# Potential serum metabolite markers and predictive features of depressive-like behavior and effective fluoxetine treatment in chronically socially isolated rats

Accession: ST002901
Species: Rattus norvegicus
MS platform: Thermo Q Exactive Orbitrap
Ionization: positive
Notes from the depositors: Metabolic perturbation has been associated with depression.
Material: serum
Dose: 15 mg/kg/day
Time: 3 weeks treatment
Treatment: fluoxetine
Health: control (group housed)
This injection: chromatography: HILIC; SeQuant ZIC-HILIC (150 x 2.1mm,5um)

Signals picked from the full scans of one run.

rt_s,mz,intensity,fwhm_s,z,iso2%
316,190.107,5.2e4,17,-,-
316,114.128,4.4e4,27,-,-
316,202.143,4.4e4,30,-,-
316,170.081,4.0e4,34,-,-
316,123.080,3.3e4,40,-,-
316,169.097,3.1e4,23,-,-
316,284.131,2.6e4,14,-,-
316,220.100,2.5e4,17,-,-
316,147.076,2.5e4,23,-,-
316,359.159,2.4e4,17,-,-
316,142.086,2.3e4,87,-,-
316,143.081,2.3e4,23,-,-
316,192.138,2.1e4,17,-,-
319,124.112,2.8e5,20,-,-
319,138.091,1.2e5,44,-,-
319,271.128,9.4e4,27,-,-
319,263.109,6.7e4,17,-,-
319,188.128,4.0e4,20,-,-
319,156.065,3.4e4,13,-,-
319,189.080,2.7e4,91,-,-
323,377.145,9.8e5,20,1,-
323,183.068,5.4e5,17,-,-
323,88.039,5.1e5,24,-,-
323,84.057,4.5e5,23,-,-
323,148.042,3.3e5,40,1,-
323,399.126,1.2e5,24,1,-
323,152.050,8.0e4,73,-,-
323,241.128,6.5e4,20,-,-
323,185.055,6.2e4,23,-,-
323,165.058,5.1e4,13,-,-
323,182.081,4.1e4,27,-,-
323,238.111,4.0e4,44,-,-
323,395.144,3.6e4,27,-,-
323,306.100,3.5e4,41,-,-
323,213.123,3.5e4,20,-,-
323,202.082,3.2e4,20,-,-
323,196.133,2.5e4,68,-,-
323,204.086,2.0e4,57,-,-
323,207.037,2.0e4,14,-,-
323,246.133,1.9e4,40,-,-
326,130.086,3.7e5,47,-,-
326,208.064,1.8e5,24,1,-
326,512.467,1.6e5,13,1,-
326,158.117,1.5e5,17,-,-
326,234.206,1.4e5,20,-,-
326,378.320,9.6e4,17,-,-
326,582.290,8.2e4,17,1,-
326,206.084,5.0e4,37,-,-
326,230.011,4.8e4,20,-,-
326,230.045,4.2e4,20,-,-
326,318.227,3.5e4,20,-,-
326,196.169,3.4e4,27,-,-
326,86.023,2.5e4,127,-,-
326,160.133,2.1e4,20,-,-
326,126.034,1.9e4,47,-,-
329,232.129,9.8e5,17,1,-
329,281.106,6.4e5,20,1,4
329,394.170,2.6e5,17,1,-
329,267.058,1.7e5,17,-,-
329,254.110,1.5e5,20,-,-
329,510.451,9.6e4,14,-,-
329,511.127,6.1e4,14,-,-
329,293.112,4.5e4,17,-,-
329,191.045,3.4e4,20,-,-
329,165.091,2.4e4,27,-,-
329,197.092,2.2e4,37,-,-
333,113.034,1.3e6,17,1,-
333,245.076,7.4e5,17,1,-
333,180.065,3.9e5,14,1,-
333,215.102,3.4e5,17,1,-
333,200.164,2.5e5,37,-,-
333,489.145,2.2e5,14,-,-
333,173.092,1.5e5,20,-,-
333,128.070,1.5e5,27,-,-
333,329.127,1.3e5,20,-,-
333,127.086,1.1e5,17,-,-
333,202.053,8.5e4,17,-,-
333,225.006,7.6e4,20,-,-
333,242.032,6.9e4,17,-,-
333,145.049,5.5e4,27,-,-
333,258.206,5.2e4,20,-,-
333,154.061,4.5e4,17,-,-
333,100.039,4.3e4,164,-,-
333,186.076,4.3e4,34,-,-
333,257.112,2.9e4,30,-,-
333,133.063,2.5e4,51,-,-
333,479.220,2.1e4,24,-,-
333,202.107,2.0e4,44,-,-
336,162.055,7.3e5,20,1,-
336,170.117,1.6e5,60,1,-
336,278.232,9.7e4,14,-,-
336,126.022,5.3e4,20,-,-
336,263.993,5.0e4,20,-,-
336,184.037,4.9e4,17,-,-
336,604.274,4.2e4,14,-,-
336,263.087,3.8e4,14,-,-
336,182.048,3.5e4,14,-,-
336,186.112,2.5e4,75,-,-
336,216.195,2.4e4,17,-,-
336,294.127,2.4e4,14,-,-
336,139.111,2.4e4,37,-,-
336,144.044,1.9e4,14,-,-
340,448.341,1.0e6,14,1,-
340,454.388,1.4e5,17,-,-
340,456.404,6.7e4,14,-,-
340,250.038,4.7e4,24,-,-
340,240.195,4.1e4,17,-,-
343,233.113,5.7e5,17,1,-
343,74.096,4.3e5,17,-,-
343,111.091,7.6e4,20,-,-
343,442.388,4.4e4,14,-,-
343,175.071,3.9e4,14,-,-
343,202.180,3.3e4,24,-,-
343,498.323,2.6e4,14,-,-
343,600.460,2.2e4,14,-,-
347,84.057,7.0e5,27,-,-
347,88.039,6.5e5,78,-,-
347,182.154,6.4e5,17,1,-
347,533.324,4.8e5,17,1,-
347,452.373,1.6e5,17,-,-
347,123.091,1.3e5,17,-,-
347,480.276,1.2e5,17,1,-
347,137.046,8.3e4,13,-,-
347,498.287,6.3e4,13,-,-
347,134.027,6.1e4,13,-,-
347,445.287,5.5e4,17,-,-
347,178.122,4.2e4,37,-,-
347,446.325,4.0e4,13,-,-
347,379.167,3.2e4,17,-,-
347,207.112,2.9e4,27,-,-
347,80.037,2.1e4,111,-,-
350,191.077,1.2e6,13,-,-
350,338.165,1.1e6,20,1,-
350,210.076,8.1e5,20,1,-
350,213.059,6.5e5,13,-,-
350,414.357,4.4e5,13,-,-
350,350.120,2.5e5,24,1,-
350,310.128,1.7e5,20,-,-
350,208.096,1.6e5,24,-,-
350,516.298,1.4e5,13,-,-
350,148.071,1.3e5,13,-,-
350,412.341,1.2e5,13,-,-
350,337.162,8.2e4,24,-,-
350,809.443,7.6e4,17,-,-
350,162.091,7.5e4,27,-,-
350,131.045,7.3e4,13,-,-
350,292.116,4.5e4,13,-,-
350,843.428,3.7e4,13,-,-
350,238.108,3.3e4,34,-,-
350,246.206,3.1e4,20,-,-
350,141.066,2.2e4,37,-,-
350,83.047,2.1e4,61,-,-
350,264.122,1.9e4,17,-,-
353,127.050,3.7e5,20,-,-
353,422.325,1.8e5,20,1,-
357,531.308,6.0e5,13,1,-
357,396.310,4.8e5,17,-,-
357,514.282,3.4e5,17,-,-
357,394.294,2.8e5,17,-,-
357,350.232,1.7e5,13,-,-
357,300.289,9.4e4,17,-,-
357,85.027,5.3e4,30,-,-
357,384.310,5.0e4,17,-,-
357,209.128,4.9e4,13,-,-
357,296.133,2.7e4,13,-,-
360,83.058,9.3e5,84,-,-
360,386.325,3.6e5,14,1,-
360,83.064,1.8e5,30,-,-
360,83.052,1.8e5,27,-,-
360,147.091,1.7e5,14,-,-
360,626.476,1.0e5,14,-,-
360,270.206,7.1e4,14,-,-
360,235.089,5.0e4,17,-,-
360,165.047,2.0e4,14,-,-
360,109.076,2.0e4,27,-,-
363,368.278,9.4e5,14,1,-
363,219.097,7.6e5,17,1,-
363,130.086,4.2e5,51,-,-
363,303.070,4.1e5,20,1,-
363,241.079,3.1e5,14,-,-
363,127.039,2.5e5,24,-,-
363,139.050,2.4e5,17,-,-
363,185.071,2.3e5,17,-,-
363,130.050,1.9e5,20,-,-
363,154.122,1.3e5,20,-,-
363,146.117,1.3e5,14,-,-
363,184.060,1.0e5,17,-,-
363,158.154,8.2e4,17,-,-
363,222.148,6.5e4,17,-,-
363,85.028,5.4e4,34,-,-
363,294.132,5.0e4,24,-,-
363,228.159,4.8e4,17,-,-
363,202.071,3.3e4,17,-,-
363,212.128,3.3e4,27,-,-
363,174.076,3.2e4,24,-,-
363,168.138,3.1e4,47,-,-
363,171.076,3.0e4,14,-,-
363,351.136,2.3e4,30,-,-
363,309.126,1.9e4,51,-,-
367,60.045,9.2e5,114,-,-
